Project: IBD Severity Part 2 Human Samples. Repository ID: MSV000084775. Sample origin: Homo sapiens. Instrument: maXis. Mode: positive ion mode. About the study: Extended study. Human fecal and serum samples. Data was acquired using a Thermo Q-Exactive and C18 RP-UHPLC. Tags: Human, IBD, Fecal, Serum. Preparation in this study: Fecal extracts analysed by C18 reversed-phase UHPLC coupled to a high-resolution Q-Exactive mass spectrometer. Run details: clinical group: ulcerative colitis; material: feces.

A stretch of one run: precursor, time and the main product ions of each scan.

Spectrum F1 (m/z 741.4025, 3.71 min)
532.242:999

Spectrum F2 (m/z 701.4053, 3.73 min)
644.014:999 90.975:339 697.358:282 134.051:277 622.023:272

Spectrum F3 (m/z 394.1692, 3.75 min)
180.077:999 198.088:342 152.047:233 394.165:214 181.077:88 124.047:38 199.092:38 152.085:32 110.071:31 170.059:31 307.124:29

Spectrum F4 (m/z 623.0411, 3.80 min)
540.006:999 477.990:326 558.017:262 393.972:157 413.981:144 415.974:142 455.986:136 331.954:127 475.996:125 541.011:109 351.961:75 291.940:44 333.948:41 290.924:38

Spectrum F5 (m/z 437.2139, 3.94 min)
437.208:999 226.086:852 270.076:351 196.075:194 252.066:173 198.093:159 211.063:153 180.099:101 393.214:99 227.090:89 197.082:80 394.216:77 199.095:65 224.070:59

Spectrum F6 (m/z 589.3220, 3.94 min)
586.810:999 586.300:582 256.129:432 454.866:365 156.076:360 540.137:345 263.135:314

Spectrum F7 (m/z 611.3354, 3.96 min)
608.819:999 608.317:856 609.321:651 169.095:451 143.116:365

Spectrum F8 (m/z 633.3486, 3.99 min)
630.326:999 133.085:560 630.839:419 399.220:341 622.018:317 421.430:302 393.202:283

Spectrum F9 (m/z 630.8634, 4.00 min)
349.179:999 89.058:935 227.170:861 288.920:861 430.184:775 325.106:754 322.070:723 177.118:680 415.227:616 512.997:616

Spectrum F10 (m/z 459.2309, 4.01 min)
180.102:999 181.104:165 124.072:140 290.101:139 244.097:120 157.063:78 303.171:71 209.072:64 246.112:61 304.172:50 272.090:49 167.007:47 182.114:46 138.089:41

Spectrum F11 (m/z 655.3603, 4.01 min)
655.353:999 652.844:161 652.338:152 215.140:133 443.272:95 344.207:82 653.331:75 653.852:68 296.234:46 592.397:46 180.107:45 653.293:45 593.361:44

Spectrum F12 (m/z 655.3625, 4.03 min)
652.340:999 652.845:827 653.347:295 229.120:287 443.272:278 447.156:270 653.849:270 287.145:254 405.190:254 420.829:254 417.257:237

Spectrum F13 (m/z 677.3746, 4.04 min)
674.359:999 674.862:491 133.087:391 303.169:370 177.111:320 201.123:275 559.042:266 674.564:237

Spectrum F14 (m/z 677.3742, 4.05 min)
677.366:999 674.353:94 675.355:87 674.857:85 89.058:41 267.152:40 133.084:36 560.832:32 87.046:29 427.240:26 622.021:25

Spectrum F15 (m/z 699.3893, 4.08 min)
699.380:999 133.085:141 644.008:129 696.373:114 696.874:107 177.115:61 261.128:52 72.080:40 643.298:39 697.374:38 195.126:37

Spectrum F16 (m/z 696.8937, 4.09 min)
221.139:999 89.059:988 579.359:897

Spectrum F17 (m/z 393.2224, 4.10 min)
393.219:999 226.087:611 211.062:504 197.085:455 198.091:347 227.091:169 183.066:158 166.121:143 120.083:116 182.059:90 168.135:82 121.086:74 228.096:70 212.065:60

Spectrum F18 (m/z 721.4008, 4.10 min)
721.391:999 718.887:205 718.379:130 263.148:97 133.086:63 719.382:50 295.038:48

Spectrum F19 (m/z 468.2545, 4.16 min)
344.173:999 343.165:329 345.177:307 285.159:207 346.179:73 468.248:63 225.143:62 271.149:60 166.086:45 156.076:42 466.296:41 420.290:40 286.157:37 300.182:33

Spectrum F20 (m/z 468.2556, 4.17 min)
344.175:999 343.169:265 285.162:237 345.175:202 110.071:130 156.077:93 271.144:88 466.294:69 124.076:62 346.173:54 394.183:52 286.159:47 284.154:46 288.135:46

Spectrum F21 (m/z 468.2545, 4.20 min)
344.172:999 345.175:262 285.161:243 343.164:165 110.070:53 212.131:48 180.098:47 468.258:39 342.154:34 225.137:28 270.135:26 283.139:25 284.159:24 95.059:23

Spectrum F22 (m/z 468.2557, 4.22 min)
344.172:999 345.182:378 343.166:215 285.160:131 283.147:79 110.072:71 346.184:60 271.153:48 180.099:47 156.077:43 286.161:42 345.143:33 284.143:31 303.169:29

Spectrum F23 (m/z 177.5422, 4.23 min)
166.020:999 165.012:471 137.017:457 138.054:233 120.045:212 93.057:203 121.051:189 109.052:122 136.039:120 138.020:90 124.038:86 167.023:83 139.061:74 92.050:69

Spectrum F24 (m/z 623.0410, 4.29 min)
540.007:999 477.989:388 558.016:320 393.969:205 475.995:185 455.987:183 413.979:168 415.971:117 541.009:90 351.960:89 457.983:72 331.954:67 353.958:58 125.992:51

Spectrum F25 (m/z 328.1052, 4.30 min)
213.055:999 157.065:310 129.069:305 214.058:228 185.060:214 187.038:83 269.029:74 155.049:64 128.058:58 143.047:55 158.065:47 186.062:47 241.031:43 93.052:42

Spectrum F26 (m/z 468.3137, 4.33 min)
110.071:999 468.307:783 156.076:384 422.302:318 423.304:106 109.103:83 180.103:55 95.060:55 83.062:53 277.214:42 424.315:40 139.051:40 111.075:38 81.068:37

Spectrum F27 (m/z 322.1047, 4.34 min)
307.076:999 290.072:567 256.072:373 250.078:236 278.075:162 308.079:148 236.063:130 228.076:95 291.082:92 222.065:68 257.076:63 287.081:60 212.067:54 223.071:49

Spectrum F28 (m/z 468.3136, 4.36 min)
468.308:999 110.071:709 422.298:386 156.076:359 423.306:141 95.062:113 180.105:112 424.315:80 112.086:79 139.048:77 155.109:76 111.053:67 83.086:61 84.961:61

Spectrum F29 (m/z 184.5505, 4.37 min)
166.019:999 138.055:969 165.012:374 137.015:280 136.040:216 110.061:146 154.049:95 138.025:93 152.070:91 84.961:83 108.043:82 167.009:58 158.971:54 116.971:53

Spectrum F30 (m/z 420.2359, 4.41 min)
295.143:999 296.145:249 235.125:153 236.128:125 130.063:76 269.056:54 282.109:54 126.095:52 301.212:45 243.131:43 303.935:43

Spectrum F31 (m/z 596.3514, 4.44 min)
344.173:999 343.166:405 345.176:293 593.333:254 469.255:184 468.249:178 594.336:127 470.261:100 346.178:42 471.265:18 596.349:14 325.156:10 271.145:10

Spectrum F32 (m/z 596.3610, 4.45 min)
344.172:999 470.264:717 345.178:582 343.165:439 593.332:234 471.268:202 469.254:155 468.248:154 594.337:115 346.181:109 472.270:41 126.090:21 166.086:19 180.102:18

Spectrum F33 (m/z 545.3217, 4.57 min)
421.235:999 297.160:294 422.242:284 406.216:215 271.142:186 420.227:159 298.165:114 405.210:81 423.243:81 299.166:60 339.109:55 407.214:45 391.185:44 295.151:40

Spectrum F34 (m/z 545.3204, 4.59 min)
421.235:999 297.160:423 271.146:293 422.240:273 420.229:231 298.167:175 406.211:174 407.216:69 423.245:53 419.217:47 299.171:40 272.139:30 405.204:28 188.916:23

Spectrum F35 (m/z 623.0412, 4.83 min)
623.032:999 540.007:958 477.990:363 558.018:278 475.993:195 455.989:159 393.972:127 541.008:126 415.971:101 331.953:77 413.981:70 395.965:69 457.981:63 351.960:60

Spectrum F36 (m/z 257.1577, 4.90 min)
85.029:999 162.111:619 144.102:338 105.069:174 135.083:138 79.056:120 133.063:115 123.080:114 103.037:109 106.073:108 163.113:96 84.960:82 93.072:82 133.101:80

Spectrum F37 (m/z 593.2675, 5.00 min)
413.239:999 493.193:712 511.202:565 395.226:434 355.263:291 529.211:291 431.248:285 512.203:264 411.222:213 494.194:199 432.241:162 449.261:135 393.209:132 530.215:117

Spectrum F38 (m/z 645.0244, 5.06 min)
645.016:999 522.262:918 524.278:788 523.268:558 303.172:545 563.419:369 296.236:338 429.168:333 177.122:315 305.181:297 73.064:270 234.109:266

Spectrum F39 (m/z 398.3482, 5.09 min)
98.096:999 334.943:557 188.920:548

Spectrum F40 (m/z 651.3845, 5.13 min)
234.112:999 236.128:796 359.197:431 524.278:236 235.113:160 237.131:141 361.213:113 192.103:108 360.198:96 523.267:88 400.191:85 399.195:65 525.279:55 649.366:51

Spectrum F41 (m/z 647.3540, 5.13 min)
234.112:999 236.129:483 524.276:405 522.262:304 399.190:239 359.195:218 397.176:169 523.262:152 398.188:114 192.101:112 166.086:85 381.187:80 361.210:77 235.113:62

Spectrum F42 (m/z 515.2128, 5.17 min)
395.254:999 142.940:687 396.262:160 417.235:118 435.239:87 441.213:63 58.960:62 245.114:60 305.998:55 169.071:54 315.898:53 160.947:52 436.260:47

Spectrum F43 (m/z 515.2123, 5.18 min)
395.255:999 142.937:484 396.260:335 162.111:94 435.249:83 515.210:71 397.263:69 225.129:64 161.134:62 199.104:61 242.100:59 245.120:59 309.115:58 417.228:52

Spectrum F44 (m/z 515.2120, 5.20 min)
162.112:999 142.938:975 395.256:583 396.259:118 457.199:111 355.171:95 252.140:91 99.986:86 313.160:81 173.095:79 215.067:69 415.313:64 314.152:61 435.249:56

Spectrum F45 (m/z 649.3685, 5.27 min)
234.113:999 359.196:414 235.117:144 399.190:139 360.198:136 192.101:119 218.118:115 236.125:103 133.087:91 343.166:83 591.315:79 124.075:67 381.178:66 524.270:55

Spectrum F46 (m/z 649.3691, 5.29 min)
234.112:999 192.102:166 235.114:156 359.195:154 236.129:85 218.119:71 343.164:68 344.172:47 360.211:45 234.073:43 524.274:40 217.109:37 216.103:34 381.184:33

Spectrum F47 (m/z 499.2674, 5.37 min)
499.260:999 233.141:134 425.219:107 192.079:91 233.106:83 279.141:72 471.238:71 238.090:66 234.147:60 246.147:56 189.092:54 249.138:51 127.074:48 126.055:42

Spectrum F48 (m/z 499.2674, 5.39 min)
233.141:999 425.220:566 238.087:528 471.230:490 218.118:384 232.130:346 246.146:320 279.150:311 192.077:268 187.104:252 164.082:249 57.058:225 155.093:225 247.160:208

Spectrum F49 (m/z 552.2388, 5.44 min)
413.236:999 395.225:985 493.193:902 511.204:822 431.249:398 494.195:314 414.235:287 512.206:282 529.211:266 396.231:141 163.147:123 133.101:93 449.258:92 530.216:91

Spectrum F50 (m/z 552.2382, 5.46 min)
413.236:999 511.203:876 493.194:822 529.216:653 395.224:596 431.246:336 512.207:331 494.194:275 530.214:243 414.240:231 396.230:194 547.228:185 513.204:91 357.279:79

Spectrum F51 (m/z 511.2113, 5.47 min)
493.192:999 413.236:837 395.226:338 431.245:286 357.284:270 494.195:252 414.238:232 432.249:131 358.280:88 142.942:69 449.260:68 396.226:65 411.216:60 412.227:51

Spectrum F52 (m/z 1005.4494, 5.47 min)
631.154:999 632.159:191 633.150:191 357.281:118 1005.439:102 397.277:50 637.167:49 649.158:41 635.147:32 262.886:29 886.494:28 517.214:22 887.497:18 634.156:17

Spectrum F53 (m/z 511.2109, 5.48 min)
493.195:999 413.239:853 395.223:444 431.250:383 494.196:382 357.274:265 396.229:255 432.255:178 449.258:148 415.244:124 414.247:99 453.026:62 467.210:61 417.126:57

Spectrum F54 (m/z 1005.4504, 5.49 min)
631.154:999 632.161:213 633.152:97 357.285:64 649.166:44 262.889:34 531.308:28 637.183:24 886.462:24 358.291:22 397.284:20

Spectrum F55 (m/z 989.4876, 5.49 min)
517.220:999 909.516:431 518.224:284 887.492:268 910.509:169 397.269:151 535.231:121 891.505:109 357.284:104 888.498:103 536.229:89 911.518:66 890.487:62 398.277:56

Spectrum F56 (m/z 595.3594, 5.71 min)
180.102:999 303.171:564 181.104:149 304.175:95 124.076:50 343.164:50 470.275:49 555.266:47 344.172:37 468.263:37 557.283:36 573.267:36 470.243:34 305.179:31

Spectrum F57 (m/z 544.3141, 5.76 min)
162.112:999 485.234:161 515.229:109 163.119:100 142.938:95 341.189:86 465.244:86 425.177:68 144.935:59 484.036:59 243.148:58 161.132:54

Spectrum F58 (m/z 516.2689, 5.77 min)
465.252:999 447.240:327 466.253:264 429.233:263 449.254:110 448.243:104 463.296:80 430.243:79 231.132:59 330.905:56 129.105:55 149.132:52 105.072:51 230.969:48

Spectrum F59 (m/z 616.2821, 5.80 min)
493.193:999 413.238:975 395.228:738 511.201:535 414.238:420 512.206:276 431.245:258 195.958:215 154.934:195 172.942:192 136.922:185 494.194:171 396.229:163 177.949:155

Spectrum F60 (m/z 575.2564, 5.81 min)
395.225:999 413.237:645 136.920:417 431.247:299 493.191:276 154.932:274 414.244:216 190.952:166 177.949:138 149.135:133 195.957:129 396.238:116 213.971:114 201.164:112
